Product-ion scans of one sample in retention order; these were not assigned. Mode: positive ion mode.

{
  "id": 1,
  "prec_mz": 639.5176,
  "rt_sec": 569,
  "peaks": [[181.065, 4], [269.051, 3], [337.290, 3], [338.306, 6], [357.270, 12], [358.267, 5], [636.437, 3], [636.529, 3], [637.522, 5], [639.516, 100]]
}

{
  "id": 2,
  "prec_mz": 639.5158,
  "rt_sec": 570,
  "peaks": [[267.109, 2], [323.137, 2], [338.310, 9], [339.311, 5], [353.255, 3], [357.268, 10], [358.272, 2], [637.364, 3], [637.523, 2], [639.518, 100]]
}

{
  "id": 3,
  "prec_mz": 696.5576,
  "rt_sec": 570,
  "peaks": [[135.093, 7], [147.094, 7], [321.251, 8], [339.260, 14], [340.264, 7], [414.295, 100], [415.302, 18], [419.250, 9], [639.515, 11], [696.556, 17]]
}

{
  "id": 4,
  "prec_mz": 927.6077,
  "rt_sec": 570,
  "peaks": [[121.081, 2], [592.524, 3], [593.530, 2], [765.547, 23], [766.557, 11], [767.556, 4], [856.630, 3], [857.616, 2], [923.129, 3], [927.605, 100]]
}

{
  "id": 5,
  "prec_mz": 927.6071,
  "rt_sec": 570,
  "peaks": [[267.141, 1], [592.518, 1], [765.552, 10], [766.555, 9], [767.557, 1], [855.633, 2], [856.639, 2], [925.428, 1], [925.682, 1], [927.609, 100]]
}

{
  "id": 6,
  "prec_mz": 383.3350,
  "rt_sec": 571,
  "peaks": [[171.067, 3], [172.077, 3], [186.095, 12], [187.105, 38], [188.108, 4], [199.105, 5], [200.111, 5], [368.311, 5], [381.193, 3], [383.334, 100]]
}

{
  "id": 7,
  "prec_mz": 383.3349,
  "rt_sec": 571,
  "peaks": [[172.077, 2], [186.094, 5], [187.104, 26], [188.106, 5], [199.104, 2], [200.111, 2], [213.119, 2], [368.318, 3], [381.179, 3], [383.336, 100]]
}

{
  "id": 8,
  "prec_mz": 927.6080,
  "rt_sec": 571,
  "peaks": [[197.068, 2], [313.264, 2], [592.538, 2], [765.547, 26], [766.557, 15], [767.564, 5], [855.620, 3], [924.132, 2], [924.743, 2], [927.608, 100]]
}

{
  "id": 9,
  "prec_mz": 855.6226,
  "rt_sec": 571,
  "peaks": [[419.262, 4], [515.319, 22], [516.324, 5], [852.905, 5], [853.230, 7], [853.467, 6], [853.580, 12], [853.693, 6], [853.838, 7], [855.619, 100]]
}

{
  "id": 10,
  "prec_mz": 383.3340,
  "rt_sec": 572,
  "peaks": [[123.017, 2], [171.072, 3], [186.096, 6], [187.103, 28], [188.109, 6], [199.105, 3], [213.122, 3], [368.309, 2], [381.183, 5], [383.335, 100]]
}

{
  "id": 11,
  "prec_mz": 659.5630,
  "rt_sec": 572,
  "peaks": [[149.111, 17], [247.228, 19], [265.240, 19], [283.251, 79], [284.252, 18], [299.247, 20], [341.274, 22], [359.286, 100], [360.284, 20], [592.528, 38]]
}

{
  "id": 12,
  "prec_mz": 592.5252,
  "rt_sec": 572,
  "peaks": [[193.054, 3], [334.232, 3], [348.244, 3], [349.243, 3], [589.399, 3], [590.281, 3], [590.408, 5], [590.475, 60], [590.739, 3], [592.528, 100]]
}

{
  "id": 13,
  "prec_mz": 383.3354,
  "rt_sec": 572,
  "peaks": [[172.076, 2], [174.093, 2], [186.097, 5], [187.105, 27], [188.108, 5], [199.104, 3], [200.112, 2], [368.310, 3], [381.181, 2], [383.335, 100]]
}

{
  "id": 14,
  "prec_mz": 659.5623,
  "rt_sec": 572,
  "peaks": [[135.093, 17], [149.109, 23], [163.126, 14], [265.240, 16], [283.250, 81], [284.256, 17], [299.246, 15], [341.272, 12], [359.286, 100], [360.290, 31]]
}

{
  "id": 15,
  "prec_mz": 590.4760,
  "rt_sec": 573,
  "peaks": [[137.030, 3], [303.162, 3], [348.241, 11], [352.248, 3], [417.369, 3], [587.416, 3], [587.512, 9], [588.387, 3], [588.543, 4], [590.475, 100]]
}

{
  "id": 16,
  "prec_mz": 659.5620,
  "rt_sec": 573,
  "peaks": [[135.094, 11], [149.110, 10], [163.126, 14], [265.238, 16], [283.252, 100], [284.255, 23], [299.246, 11], [341.273, 16], [359.286, 85], [360.288, 23]]
}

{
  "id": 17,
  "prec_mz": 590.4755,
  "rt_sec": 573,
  "peaks": [[310.096, 2], [348.241, 5], [367.167, 2], [529.417, 2], [587.253, 4], [587.500, 12], [587.554, 3], [588.458, 2], [588.509, 4], [590.477, 100]]
}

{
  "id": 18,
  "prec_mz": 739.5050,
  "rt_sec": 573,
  "peaks": [[80.917, 32], [345.228, 21], [681.541, 26], [682.556, 16], [701.509, 17], [703.530, 100], [704.538, 57], [737.482, 28], [737.549, 17], [739.503, 94]]
}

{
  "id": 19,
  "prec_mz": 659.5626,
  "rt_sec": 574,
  "peaks": [[135.092, 7], [149.109, 7], [163.128, 10], [247.225, 8], [265.238, 16], [283.251, 100], [284.256, 18], [341.276, 14], [359.286, 82], [360.288, 27]]
}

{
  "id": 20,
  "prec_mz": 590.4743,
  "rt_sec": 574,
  "peaks": [[157.085, 2], [291.219, 2], [348.243, 6], [349.246, 2], [570.495, 3], [587.320, 2], [587.406, 2], [587.497, 12], [588.507, 10], [590.476, 100]]
}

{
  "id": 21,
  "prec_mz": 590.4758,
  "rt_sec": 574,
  "peaks": [[163.052, 3], [253.088, 2], [325.153, 4], [348.232, 5], [422.151, 2], [587.501, 17], [588.306, 7], [588.385, 3], [588.507, 6], [590.475, 100]]
}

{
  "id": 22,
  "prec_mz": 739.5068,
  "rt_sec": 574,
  "peaks": [[80.917, 53], [345.233, 24], [419.248, 25], [458.262, 55], [681.546, 27], [701.508, 47], [703.533, 100], [704.542, 44], [736.545, 27], [739.505, 95]]
}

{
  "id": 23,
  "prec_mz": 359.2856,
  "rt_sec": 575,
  "peaks": [[107.057, 42], [121.074, 47], [135.094, 52], [147.095, 41], [189.144, 42], [247.154, 74], [269.121, 38], [312.943, 40], [357.141, 37], [357.271, 100]]
}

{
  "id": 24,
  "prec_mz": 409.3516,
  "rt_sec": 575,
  "peaks": [[179.046, 5], [186.096, 5], [187.104, 31], [199.108, 8], [213.121, 6], [281.126, 6], [307.133, 5], [407.200, 15], [407.232, 9], [409.352, 100]]
}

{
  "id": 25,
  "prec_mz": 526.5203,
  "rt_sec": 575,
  "peaks": [[123.016, 31], [209.058, 19], [252.255, 27], [256.251, 22], [270.266, 29], [284.284, 38], [508.505, 100], [509.507, 44], [523.602, 74], [526.523, 89]]
}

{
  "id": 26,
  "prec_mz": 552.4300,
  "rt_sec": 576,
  "peaks": [[119.060, 5], [133.075, 2], [173.113, 3], [201.137, 2], [251.111, 2], [298.335, 7], [299.340, 6], [460.370, 7], [550.627, 100], [552.433, 16]]
}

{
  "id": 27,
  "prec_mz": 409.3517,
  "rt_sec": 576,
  "peaks": [[137.035, 8], [173.085, 12], [187.105, 38], [188.105, 8], [237.093, 10], [349.154, 6], [349.192, 10], [407.195, 24], [407.232, 10], [409.350, 100]]
}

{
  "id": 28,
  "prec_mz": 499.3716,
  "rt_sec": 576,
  "peaks": [[133.001, 13], [147.017, 12], [181.065, 14], [271.099, 12], [329.150, 13], [367.160, 14], [371.189, 12], [497.224, 22], [497.273, 18], [499.371, 100]]
}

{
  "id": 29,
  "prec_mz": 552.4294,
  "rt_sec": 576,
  "peaks": [[119.059, 3], [157.080, 2], [159.099, 2], [173.119, 2], [251.119, 2], [298.334, 4], [460.366, 11], [461.367, 4], [550.629, 100], [552.430, 13]]
}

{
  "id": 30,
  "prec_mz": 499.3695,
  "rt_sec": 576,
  "peaks": [[123.016, 26], [132.999, 24], [137.031, 10], [147.016, 29], [179.047, 8], [197.061, 14], [309.153, 6], [497.242, 16], [497.287, 11], [499.369, 100]]
}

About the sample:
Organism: Homo sapiens
Instrument: maXis
Study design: Evaluation of a fecal sampling kit by LC-MS, comparing swab storage solutions of 95% versus 100% ethanol. Kit components (swabs, solutions) and solvents were run as blanks alongside human fecal swab samples.
Material: feces on swab
Treatment: storage in 95% ethanol
Study: 20200205 FecalKit LCMS Evaluation
